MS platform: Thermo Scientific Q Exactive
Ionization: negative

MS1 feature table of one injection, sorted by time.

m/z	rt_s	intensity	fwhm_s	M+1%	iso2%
96.939	1060	5.1e4	14	-	-
194.819	1060	2.9e4	20	-	-
124.052	1062	1.6e5	2	-	-
130.061	1062	1.4e5	2	-	-
269.212	1062	8.5e4	3	-	-
224.166	1062	7.1e4	2	-	-
271.228	1062	6.7e4	2	-	-
153.067	1062	3.0e4	11	-	-
111.020	1062	3.3e5	2	-	-
117.056	1062	1.9e5	8	-	-
92.034	1062	9.1e4	2	-	-
116.035	1062	8.8e4	2	-	-
151.061	1062	7.0e4	7	-	-
90.028	1062	6.6e4	5	-	-
213.150	1062	5.4e4	3	-	-
130.051	1062	4.7e4	3	-	-
164.072	1062	4.4e4	5	-	-
118.051	1062	4.1e4	12	-	-
144.067	1062	3.9e4	3	-	-
77.015	1062	3.9e4	6	-	-
237.950	1063	1.4e5	76	-	-
232.925	1063	6.8e4	73	-	-
208.935	1064	1.5e5	62	-	-
154.939	1064	8.7e4	7	-	-
140.963	1064	7.9e4	7	-	-
210.932	1064	6.1e4	60	-	-
237.958	1064	3.8e4	56	-	-
96.939	1066	3.3e4	4	-	-
165.041	1069	3.4e4	9	-	-
120.987	1069	3.2e4	18	-	-
136.991	1070	2.2e5	201	-	-
336.899	1070	1.4e5	35	-	-
174.955	1070	1.3e5	82	-	-
335.902	1070	3.8e4	33	-	-
155.063	1071	1.0e5	4	-	-
95.010	1071	9.0e4	4	-	-
174.962	1071	3.1e4	73	-	-
157.976	1072	5.3e4	127	-	-
130.957	1072	3.0e4	30	-	-
140.986	1072	2.9e4	49	-	-
94.951	1072	9.2e4	6	-	-
166.984	1073	1.7e5	161	-	-
227.005	1073	4.9e4	153	-	-
233.979	1073	2.9e4	73	-	-
232.979	1073	3.0e5	96	-	-
459.327	1073	2.0e5	8	32	-
519.348	1073	7.4e4	8	39	-
522.322	1074	6.3e4	8	32	-
165.041	1074	3.3e4	4	-	-
173.957	1075	2.0e5	36	-	-
155.064	1075	1.0e5	4	-	-
95.010	1075	9.4e4	4	-	-
141.071	1075	7.5e4	4	-	-
300.968	1075	3.7e4	56	-	-
157.006	1076	1.2e5	7	-	-
337.898	1076	3.4e4	27	-	-
155.064	1077	9.2e4	3	-	-
94.951	1077	8.8e4	4	-	-
95.011	1077	8.0e4	3	-	-
155.947	1077	7.1e4	69	-	-
140.964	1077	6.7e4	9	-	-
141.071	1077	6.3e4	3	-	-
156.944	1077	5.3e4	79	-	-
196.994	1077	1.5e5	73	-	-
200.023	1077	4.1e4	87	-	-
275.935	1078	3.7e4	108	-	-
95.010	1078	9.3e4	7	-	-
96.977	1079	2.3e5	69	-	-
277.931	1080	2.8e4	94	-	-
96.985	1080	5.7e4	28	-	-
76.970	1082	3.3e5	25	-	-
157.006	1082	1.2e5	4	-	-
95.980	1082	3.4e5	94	-	-
154.940	1083	9.8e4	13	-	-
430.390	1085	1.9e5	13	29	-
94.951	1085	8.5e4	10	-	-
114.936	1085	8.4e4	5	-	-
402.359	1085	7.8e4	13	29	-
379.909	1086	3.1e4	77	-	-
154.939	1090	8.1e4	6	-	-
141.070	1092	6.1e4	18	-	-
155.064	1094	8.0e4	4	-	-
140.963	1095	6.2e4	34	-	-
258.975	1098	3.5e4	95	-	-
76.970	1099	2.2e5	6	-	-
86.000	1106	3.1e5	52	-	-
94.951	1106	6.7e4	28	-	-
380.905	1115	5.9e4	80	-	-
95.010	1117	6.5e4	13	-	-
248.973	1117	4.2e4	62	-	-
302.928	1120	8.6e4	90	20	-
141.071	1120	4.6e4	14	-	-
83.001	1124	4.2e4	27	-	-
301.932	1125	4.3e4	85	-	-
95.010	1128	6.2e4	17	-	-
83.049	1128	4.3e4	40	-	-
154.940	1131	6.7e4	19	-	-
94.951	1131	6.3e4	29	-	-
140.963	1131	5.6e4	11	-	-
83.001	1131	4.4e4	48	-	-
